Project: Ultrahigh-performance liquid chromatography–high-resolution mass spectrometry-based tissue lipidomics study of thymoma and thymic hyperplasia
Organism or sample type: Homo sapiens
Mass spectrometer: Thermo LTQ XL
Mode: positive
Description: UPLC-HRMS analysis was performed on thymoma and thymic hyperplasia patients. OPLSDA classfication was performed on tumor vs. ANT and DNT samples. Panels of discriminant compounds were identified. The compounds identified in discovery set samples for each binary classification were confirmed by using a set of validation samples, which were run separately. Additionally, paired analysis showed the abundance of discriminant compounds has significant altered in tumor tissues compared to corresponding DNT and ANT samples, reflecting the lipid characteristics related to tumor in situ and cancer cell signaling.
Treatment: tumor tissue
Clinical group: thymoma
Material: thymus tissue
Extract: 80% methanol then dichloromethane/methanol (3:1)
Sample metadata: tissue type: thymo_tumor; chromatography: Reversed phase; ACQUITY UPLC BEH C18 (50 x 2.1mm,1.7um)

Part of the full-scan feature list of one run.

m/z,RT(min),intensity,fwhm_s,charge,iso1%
758.511,7.50,1.6e4,9,-,-
429.404,7.50,9.9e3,12,-,-
198.707,7.50,9.3e3,13,-,-
811.568,7.51,1.5e4,7,-,-
909.542,7.51,8.0e3,12,-,-
797.585,7.53,7.7e4,12,-,-
824.612,7.53,4.3e4,11,1,45
933.622,7.53,1.7e4,10,-,-
957.523,7.53,1.0e4,6,-,-
525.505,7.53,9.3e3,8,-,-
100.623,7.54,7.6e4,9,-,-
196.825,7.54,2.3e4,6,-,-
811.581,7.54,1.8e4,8,-,-
808.613,7.54,1.6e4,16,-,-
808.551,7.54,1.6e4,13,1,38
808.626,7.54,1.2e4,16,-,-
125.107,7.54,1.0e4,19,-,-
274.273,7.54,9.9e3,12,-,-
810.674,7.54,7.6e3,6,-,-
888.565,7.56,1.5e4,6,-,-
766.515,7.56,1.5e4,6,-,-
627.532,7.56,1.1e4,12,1,56
810.531,7.56,9.8e3,8,-,-
930.603,7.57,3.2e4,11,1,48
932.618,7.57,3.0e4,11,-,-
524.502,7.57,2.7e4,10,-,-
196.827,7.57,2.6e4,13,-,-
814.609,7.57,9.2e3,10,-,-
844.617,7.59,1.0e4,16,-,-
784.684,7.60,3.4e4,18,-,-
887.561,7.60,1.7e4,19,-,-
114.091,7.60,8.6e3,28,-,-
784.198,7.60,7.3e3,5,-,-
784.656,7.62,7.1e4,12,1,47
731.605,7.62,1.8e4,6,-,-
785.731,7.62,1.5e4,5,-,-
723.561,7.62,1.4e4,13,-,-
748.550,7.62,9.3e3,10,-,-
784.976,7.62,9.3e3,5,-,-
785.014,7.62,8.6e3,4,-,-
785.517,7.63,3.7e4,15,-,-
784.372,7.63,1.9e4,17,3,173
784.321,7.63,1.3e4,13,1,68
793.608,7.63,9.8e3,5,-,-
748.585,7.63,8.8e3,16,-,-
618.030,7.63,8.1e3,14,-,-
784.690,7.65,4.6e4,11,1,52
806.564,7.65,4.3e4,38,1,52
102.091,7.65,4.0e4,19,-,-
784.476,7.65,3.6e4,15,1,55
766.599,7.65,3.2e4,14,1,39
784.334,7.65,1.6e4,15,2,96
748.567,7.65,1.4e4,6,-,-
195.122,7.65,1.1e4,12,-,-
784.186,7.65,9.4e3,12,-,-
784.150,7.65,9.2e3,8,-,-
965.670,7.65,8.1e3,8,-,-
785.002,7.65,7.5e3,16,-,-
785.679,7.66,2.5e4,13,1,37
785.430,7.66,1.9e4,5,3,74
196.274,7.66,1.7e4,13,-,-
785.750,7.66,1.7e4,3,-,-
785.071,7.66,1.1e4,5,1,62
784.299,7.66,9.7e3,14,1,66
196.829,7.68,2.7e4,7,-,-
784.308,7.68,1.1e4,15,2,145
784.947,7.68,1.1e4,10,3,79
795.572,7.68,1.1e4,6,2,109
785.117,7.68,9.6e3,5,-,-
174.242,7.68,9.5e3,6,-,-
785.273,7.68,7.7e3,9,-,-
791.006,7.68,7.4e3,18,-,-
845.620,7.68,7.3e3,11,-,-
196.149,7.69,3.9e4,18,2,15
787.610,7.69,3.0e4,15,-,-
196.399,7.69,1.8e4,18,-,-
785.702,7.69,1.6e4,16,1,80
198.711,7.69,1.5e4,10,-,-
429.186,7.69,1.3e4,15,-,-
794.839,7.69,1.2e4,10,-,-
784.229,7.69,1.2e4,13,-,-
784.874,7.69,1.1e4,15,2,123
785.141,7.69,1.1e4,6,-,-
784.241,7.69,1.0e4,12,-,-
167.012,7.69,1.0e4,15,-,-
784.137,7.69,9.6e3,11,-,-
785.158,7.69,9.4e3,15,-,-
785.811,7.69,8.1e3,10,-,-
784.498,7.71,4.1e4,16,1,54
784.399,7.71,2.0e4,14,3,153
784.821,7.71,1.8e4,15,-,-
784.345,7.71,1.8e4,15,2,83
785.133,7.71,1.3e4,7,3,113
784.279,7.71,1.2e4,17,1,76
784.988,7.71,1.0e4,12,-,-
822.536,7.71,9.3e3,12,1,64
785.044,7.71,8.3e3,13,3,169
784.125,7.71,8.2e3,5,-,-
174.354,7.71,8.2e3,9,-,-
575.470,7.71,7.9e3,15,-,-
784.176,7.71,7.4e3,8,-,-
788.592,7.72,5.2e4,19,-,-
784.707,7.72,3.8e4,14,1,34
792.604,7.72,2.7e4,9,-,-
784.755,7.72,2.5e4,11,1,58
784.452,7.72,2.4e4,20,1,56
785.711,7.72,2.1e4,15,-,-
784.833,7.72,2.0e4,11,1,56
784.931,7.72,1.5e4,7,1,56
784.899,7.72,1.4e4,15,-,-
785.758,7.72,1.2e4,12,-,-
784.918,7.72,1.2e4,14,2,107
784.205,7.72,1.2e4,9,-,-
784.890,7.72,1.0e4,12,3,105
785.123,7.72,8.9e3,5,3,152
786.688,7.72,8.0e3,20,-,-
900.549,7.74,1.9e4,18,1,51
784.812,7.74,1.5e4,15,-,-
784.255,7.74,1.1e4,12,1,65
784.290,7.74,9.3e3,23,-,-
872.555,7.74,8.6e3,17,-,-
241.420,7.74,8.1e3,15,-,-
819.566,7.74,7.4e3,19,2,83
794.590,7.75,2.5e4,15,-,-
786.627,7.75,2.1e4,16,-,-
796.599,7.75,1.9e4,6,-,-
784.908,7.75,1.5e4,15,-,-
116.106,7.75,7.9e3,9,-,-
749.613,7.75,7.4e3,12,-,-
810.638,7.77,4.6e4,5,-,-
784.527,7.77,4.5e4,8,1,53
785.504,7.77,2.2e4,16,-,-
794.847,7.77,1.3e4,39,-,-
429.192,7.77,1.3e4,7,-,-
810.699,7.77,1.0e4,14,-,-
784.349,7.77,1.0e4,10,-,-
811.509,7.77,9.5e3,11,-,-
810.450,7.77,7.3e3,8,-,-
762.527,7.78,8.1e4,21,-,-
199.361,7.78,8.3e3,15,-,-
810.751,7.78,7.2e3,11,-,-
784.656,7.80,4.1e4,5,-,-
810.474,7.80,1.2e4,11,-,-
812.577,7.80,8.2e3,6,-,-
926.566,7.80,8.2e3,13,-,-
832.579,7.81,1.6e4,10,1,66
811.653,7.81,1.6e4,21,-,-
202.652,7.81,1.5e4,15,-,-
742.502,7.81,8.8e3,9,-,-
202.903,7.81,7.6e3,14,-,-
763.530,7.83,2.9e4,16,1,27
273.493,7.83,1.6e4,11,-,-
746.598,7.83,1.1e4,9,-,-
796.557,7.83,7.5e3,14,-,-
198.715,7.84,1.5e4,26,-,-
116.070,7.84,1.4e4,29,-,-
810.365,7.84,7.2e3,8,3,177
682.538,7.86,2.2e4,10,1,51
810.485,7.86,1.2e4,13,-,-
810.728,7.86,1.1e4,9,-,-
810.454,7.86,1.0e4,8,-,-
810.712,7.86,9.2e3,14,-,-
746.536,7.86,8.1e3,8,-,-
810.647,7.88,3.9e4,13,-,-
810.659,7.88,2.3e4,5,1,52
810.524,7.88,2.3e4,13,1,48
785.515,7.88,1.3e4,6,-,-
774.602,7.91,2.0e4,12,1,50
743.603,7.91,8.4e3,16,-,-
601.480,7.92,8.5e3,6,-,-
103.111,7.95,1.6e4,21,-,-
638.213,7.97,2.2e4,10,1,39
718.592,7.97,1.0e4,8,-,-
610.200,7.97,9.2e3,8,-,-
800.555,7.97,8.6e3,17,-,-
807.632,7.97,7.7e3,17,1,69
768.474,7.98,7.7e3,6,-,-
768.505,8.00,1.6e4,11,-,-
794.516,8.00,1.3e4,4,-,-
768.685,8.00,1.2e4,17,1,40
795.676,8.01,1.7e4,7,-,-
769.541,8.01,9.5e3,16,-,-
837.640,8.01,7.9e3,9,-,-
769.569,8.03,3.9e4,14,1,25
198.715,8.03,1.4e4,16,-,-
794.663,8.05,3.4e4,6,-,-
196.827,8.05,2.1e4,12,-,-
192.150,8.05,1.4e4,14,-,-
794.738,8.05,1.2e4,11,-,-
795.716,8.05,9.4e3,14,-,-
768.622,8.06,5.9e4,8,1,53
768.513,8.06,1.4e4,17,1,61
790.569,8.06,1.2e4,11,1,53
125.106,8.06,1.2e4,4,-,-
818.565,8.06,1.2e4,16,-,-
795.522,8.06,9.8e3,9,-,-
429.188,8.06,9.7e3,17,-,-
768.481,8.06,9.4e3,10,-,-
884.555,8.06,8.4e3,13,-,-
702.585,8.08,2.3e4,11,-,-
794.874,8.08,1.1e4,12,-,-
392.286,8.08,1.1e4,50,-,-
768.490,8.08,1.1e4,12,-,-
768.725,8.08,8.6e3,10,-,-
768.464,8.08,8.5e3,7,-,-
768.695,8.08,8.4e3,15,-,-
196.829,8.09,2.1e4,15,-,-
910.570,8.09,1.4e4,14,1,69
794.544,8.11,2.4e4,19,1,75
768.636,8.11,2.1e4,20,1,48
198.654,8.11,2.0e4,16,2,16
794.507,8.11,1.8e4,14,1,51
198.904,8.11,1.1e4,16,-,-
794.449,8.11,1.0e4,13,3,121
794.409,8.11,7.4e3,17,3,205
768.622,8.12,4.4e4,7,1,51
794.655,8.12,3.9e4,11,1,52
816.583,8.12,2.3e4,13,1,40
794.497,8.12,1.7e4,16,1,51
795.501,8.12,1.1e4,14,-,-
798.627,8.12,9.3e3,10,-,-
794.674,8.14,3.6e4,12,1,50
794.537,8.14,3.5e4,11,1,51
794.523,8.14,2.1e4,8,-,-
794.763,8.14,9.6e3,7,-,-
794.438,8.14,9.5e3,16,3,122
528.306,8.14,8.8e3,16,-,-
773.609,8.14,8.5e3,8,-,-
795.554,8.15,1.7e4,12,-,-
810.529,8.15,8.5e3,6,-,-
282.278,8.17,7.4e3,9,-,-
794.548,8.18,1.8e4,8,-,-
794.632,8.20,7.3e4,7,-,-
784.610,8.20,1.3e4,8,-,-
810.644,8.22,2.6e4,20,1,44
796.581,8.22,2.5e4,8,-,-
810.563,8.22,2.4e4,7,-,-
795.654,8.22,2.3e4,14,1,32
772.551,8.22,9.2e3,12,-,-
742.590,8.22,8.6e3,11,-,-
795.683,8.22,8.0e3,6,-,-
795.664,8.22,7.6e3,8,-,-
429.194,8.25,8.2e3,7,-,-
810.702,8.26,8.4e3,14,-,-
810.529,8.28,1.3e4,14,-,-
834.675,8.28,7.2e3,9,-,-
860.612,8.29,7.5e4,14,1,58
810.672,8.29,1.5e4,16,-,-
800.603,8.29,1.5e4,15,-,-
837.596,8.29,1.0e4,10,-,-
794.671,8.29,9.5e3,4,-,-
810.635,8.31,4.0e4,12,1,40
794.580,8.31,2.7e4,6,-,-
196.831,8.31,2.1e4,19,-,-
772.559,8.31,1.4e4,6,-,-
746.508,8.31,1.3e4,15,1,53
810.684,8.31,1.1e4,14,1,45
202.652,8.31,9.7e3,19,-,-
181.134,8.31,7.9e3,13,-,-
810.747,8.31,7.7e3,9,-,-
186.043,8.31,7.4e3,24,-,-
811.566,8.32,1.7e4,14,1,41
750.511,8.32,1.3e4,18,-,-
724.476,8.32,1.1e4,16,-,-
799.602,8.34,6.6e4,23,-,-
724.496,8.34,2.9e4,12,1,55
834.632,8.34,1.6e4,13,1,58
781.591,8.34,1.5e4,16,-,-
834.560,8.34,1.4e4,9,1,51
273.493,8.34,1.4e4,16,-,-
724.577,8.34,1.3e4,11,-,-
840.492,8.34,9.3e3,9,-,-
706.513,8.34,8.9e3,6,-,-
724.617,8.34,8.2e3,10,-,-
750.572,8.36,1.6e4,17,1,46
604.579,8.36,1.5e4,11,1,51
269.303,8.36,1.3e4,12,-,-
269.283,8.36,1.2e4,13,-,-
771.561,8.36,8.5e3,17,-,-
198.707,8.36,8.0e3,8,-,-
732.528,8.36,7.7e3,18,-,-
811.674,8.36,7.4e3,10,-,-
750.501,8.37,9.9e3,7,-,-
780.588,8.39,3.5e4,14,-,-
764.571,8.39,1.9e4,14,1,62
846.632,8.39,1.5e4,15,-,-
814.609,8.39,1.2e4,18,-,-
810.499,8.39,1.0e4,10,-,-
708.559,8.39,7.7e3,14,-,-
811.533,8.39,7.4e3,19,-,-
824.614,8.39,7.4e3,9,-,-
311.330,8.40,3.2e4,12,1,25
551.296,8.40,1.0e4,14,1,44
711.519,8.42,2.8e4,14,-,-
780.551,8.42,1.5e4,15,-,-
198.714,8.42,1.3e4,20,-,-
794.854,8.42,1.0e4,30,-,-
660.638,8.42,1.0e4,34,-,-
608.380,8.42,8.6e3,9,-,-
495.223,8.42,8.6e3,14,1,44
429.209,8.42,8.3e3,5,-,-
674.510,8.42,7.7e3,21,-,-
800.615,8.43,1.5e4,13,1,62
195.122,8.43,7.9e3,23,-,-
640.550,8.43,7.7e3,11,-,-
754.536,8.45,8.7e4,13,1,39
839.622,8.45,2.1e4,21,-,-
836.640,8.45,1.8e4,17,-,-
680.453,8.45,1.4e4,10,1,42
681.500,8.45,1.3e4,9,-,-
750.579,8.45,8.9e3,9,-,-
806.603,8.45,8.0e3,14,-,-
607.373,8.46,1.3e4,14,-,-
807.613,8.46,1.0e4,8,1,64
909.612,8.46,8.0e3,10,-,-
712.523,8.46,7.7e3,10,-,-
708.489,8.48,2.0e4,9,-,-
582.507,8.48,9.5e3,14,1,58
836.653,8.48,8.7e3,18,-,-
794.859,8.48,8.5e3,12,-,-
658.539,8.49,8.5e4,12,1,40
792.587,8.49,5.4e4,14,1,43
747.598,8.49,1.8e4,18,-,-
708.537,8.49,1.7e4,13,1,34
744.561,8.49,1.1e4,14,1,46
930.602,8.49,1.1e4,9,1,57
812.625,8.49,8.9e3,8,-,-
709.540,8.49,8.1e3,14,-,-
522.595,8.49,7.4e3,47,-,-
100.735,8.51,2.3e4,9,-,-
770.631,8.51,1.0e4,11,-,-
139.122,8.51,8.6e3,17,-,-
730.536,8.51,7.4e3,15,-,-
795.627,8.51,7.4e3,6,-,-
686.570,8.54,7.7e4,10,1,35
934.634,8.54,9.1e3,11,-,-
781.554,8.54,8.1e3,14,-,-
311.013,8.56,5.5e4,23,1,5
103.111,8.56,2.1e4,48,-,-
384.346,8.56,1.8e4,61,-,-
712.585,8.56,1.5e4,9,1,46
610.538,8.56,9.8e3,10,1,53
429.403,8.57,3.4e4,12,1,29
773.609,8.57,1.7e4,17,-,-
684.554,8.57,1.2e4,11,1,52
104.106,8.57,9.5e3,6,-,-
130.158,8.57,8.5e3,16,-,-
1052.705,8.57,7.6e3,15,1,73
174.160,8.59,5.2e4,23,-,-
719.604,8.59,3.4e4,10,1,51
115.122,8.59,2.8e4,15,-,-
116.143,8.59,1.9e4,19,-,-
436.340,8.59,1.7e4,14,1,23
104.070,8.59,1.5e4,24,-,-
117.138,8.59,1.4e4,14,-,-
330.336,8.59,1.1e4,12,-,-
770.641,8.59,1.0e4,10,1,41
530.345,8.59,7.4e3,14,1,38
118.086,8.61,7.0e4,62,-,-
111.091,8.61,2.7e4,16,-,-
171.149,8.61,2.6e4,54,-,-
608.523,8.61,1.7e4,10,1,38
636.553,8.61,1.5e4,8,1,40
130.086,8.61,1.0e4,61,-,-
116.106,8.61,9.0e3,11,-,-
184.169,8.61,8.7e3,11,-,-
912.643,8.61,7.9e3,13,-,-
100.111,8.61,7.7e3,18,-,-
177.033,8.62,8.6e4,56,-,-
113.107,8.62,5.9e4,40,1,5
279.159,8.62,3.8e4,74,-,-
145.169,8.62,2.8e4,13,-,-
274.274,8.62,1.7e4,16,-,-
123.055,8.64,3.3e4,58,-,-
794.567,8.64,2.8e4,12,1,53
110.059,8.64,7.9e3,15,-,-
1076.027,8.65,2.3e4,6,1,56
250.956,8.65,2.0e4,20,-,-
358.367,8.65,1.3e4,31,-,-
770.555,8.65,9.8e3,5,-,-
538.534,8.65,9.8e3,11,-,-
735.522,8.67,9.1e3,3,-,-
1121.084,8.67,8.9e3,6,1,83
560.499,8.67,8.3e3,8,-,-
704.558,8.69,1.2e4,8,1,31
520.506,8.70,7.2e4,10,1,32
726.544,8.70,6.0e4,19,1,34
838.556,8.70,5.8e4,17,1,53
850.534,8.70,1.5e4,12,-,-
783.604,8.70,9.6e3,12,-,-
735.608,8.73,7.0e4,12,-,-
735.529,8.73,3.6e4,16,-,-
734.803,8.73,1.7e4,12,-,-
538.499,8.73,1.3e4,7,-,-
839.575,8.73,1.1e4,6,1,81
700.527,8.75,6.3e4,15,1,44
734.328,8.75,1.1e4,10,-,-
495.229,8.75,7.4e3,14,-,-
734.503,8.76,7.5e4,13,1,45
734.664,8.76,5.3e4,10,1,39
